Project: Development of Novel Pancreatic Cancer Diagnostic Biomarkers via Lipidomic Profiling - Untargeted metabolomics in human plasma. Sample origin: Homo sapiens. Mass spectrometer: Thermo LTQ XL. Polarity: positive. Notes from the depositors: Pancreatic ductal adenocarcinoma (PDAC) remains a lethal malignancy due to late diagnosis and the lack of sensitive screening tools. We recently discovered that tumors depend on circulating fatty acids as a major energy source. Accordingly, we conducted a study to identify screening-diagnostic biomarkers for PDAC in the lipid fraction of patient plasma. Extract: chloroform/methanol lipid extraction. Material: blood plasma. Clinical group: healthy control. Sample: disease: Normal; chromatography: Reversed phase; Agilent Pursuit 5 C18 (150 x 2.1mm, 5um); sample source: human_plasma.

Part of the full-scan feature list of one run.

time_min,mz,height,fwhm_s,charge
13.19,304.247,3.7e5,11,-
13.52,533.525,1.3e6,15,-
13.67,260.192,3.2e5,3,-
13.81,304.248,3.4e5,4,-
13.98,304.248,3.5e5,6,-
14.20,304.248,3.5e5,3,-
14.30,304.247,3.7e5,3,-
14.41,287.221,4.3e5,266,-
14.43,209.051,9.4e5,495,-
14.45,309.203,7.6e5,298,-
14.79,302.143,1.8e6,291,-
14.79,325.309,3.7e5,7,-
14.80,413.265,5.1e5,102,-
14.87,279.158,1.0e7,495,1
14.87,391.283,8.4e5,494,-
14.97,149.023,1.9e6,494,-
15.15,260.193,3.3e5,17,-
15.46,260.192,3.0e5,16,-
15.58,369.350,7.0e5,37,-
15.93,304.247,4.2e5,6,-
16.09,304.247,3.3e5,4,-
16.26,185.092,4.6e5,278,-
16.58,413.265,5.1e5,87,-
16.58,325.308,3.3e5,3,-
17.23,301.140,1.1e7,111,-
17.23,281.171,1.9e6,496,-
17.28,195.035,5.8e5,19,-
17.39,466.533,1.0e6,13,-
17.45,135.101,5.4e5,13,-
17.46,104.115,8.1e5,19,-
17.53,226.951,2.6e6,8,-
17.53,158.963,2.4e6,9,-
17.54,90.976,2.2e6,9,-
17.55,83.046,3.9e6,11,-
17.55,118.122,6.6e5,9,-
17.56,157.083,1.1e6,22,-
17.66,189.097,3.2e7,8,1
17.66,205.074,2.8e7,10,1
17.66,145.017,2.4e7,10,-
17.66,191.022,4.5e6,5,-
17.66,177.043,2.6e6,9,-
17.66,147.050,1.3e6,3,-
17.67,129.039,7.4e6,8,-
17.67,161.065,6.7e6,8,-
17.67,274.974,1.5e6,7,-
17.67,303.077,1.5e6,4,-
17.93,121.122,3.9e7,8,-
18.20,121.122,4.2e7,22,-
18.20,62.068,5.3e5,8,-
18.41,260.193,5.3e5,17,-
18.43,316.308,5.9e5,6,-
18.52,121.122,4.1e7,10,-
18.56,316.308,5.7e5,3,-
18.57,121.122,4.2e7,4,-
18.68,62.068,5.3e5,3,-
19.07,121.122,4.3e7,29,-
19.36,121.122,4.3e7,15,-
19.46,121.122,4.6e7,5,-
19.51,121.122,4.3e7,2,-
19.69,302.143,6.2e5,9,-
